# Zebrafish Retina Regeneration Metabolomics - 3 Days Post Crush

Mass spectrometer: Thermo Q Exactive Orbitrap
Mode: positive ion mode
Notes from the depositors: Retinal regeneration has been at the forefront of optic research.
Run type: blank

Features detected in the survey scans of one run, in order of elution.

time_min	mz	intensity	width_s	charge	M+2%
12.05	183.988	3.2e4	47	-	-
12.05	81.018	2.4e4	8	-	-
12.05	154.123	2.2e4	12	-	-
12.07	285.298	2.6e4	12	-	-
12.08	114.111	2.9e4	42	-	-
12.12	162.058	3.6e4	185	-	-
12.12	142.086	2.7e4	7	-	-
12.12	246.906	2.7e4	21	-	-
12.14	140.996	4.2e4	111	-	-
12.14	130.123	3.0e4	83	-	-
12.14	332.279	2.7e4	9	-	-
12.14	145.133	2.6e4	28	-	-
12.15	371.315	3.0e4	77	-	-
12.15	82.066	2.6e4	5	-	-
12.15	229.143	2.3e4	10	-	-
12.17	70.066	3.1e4	13	-	-
12.17	313.881	2.8e4	40	-	-
12.19	185.117	5.8e4	14	-	-
12.19	161.969	3.8e4	103	-	-
12.19	139.988	3.0e4	58	-	-
12.19	200.164	2.8e4	28	-	-
12.19	170.154	2.7e4	49	-	-
12.21	250.972	5.1e4	106	-	-
12.21	217.112	3.3e4	15	-	-
12.21	208.169	2.7e4	15	-	-
12.21	130.050	2.6e4	18	-	-
12.21	299.258	2.5e4	38	-	-
12.22	213.148	3.1e4	17	-	-
12.22	199.101	2.9e4	16	-	-
12.22	138.103	2.4e4	7	-	-
12.22	88.040	2.4e4	10	-	-
12.22	283.263	2.2e4	10	-	-
12.24	130.966	4.1e4	121	-	-
12.24	180.990	3.7e4	60	-	-
12.24	174.953	2.9e4	29	-	-
12.24	273.925	2.8e4	29	-	-
12.28	158.117	2.7e4	75	-	-
12.28	332.279	2.5e4	18	-	-
12.28	137.060	2.4e4	19	-	-
12.29	176.959	5.3e4	111	-	-
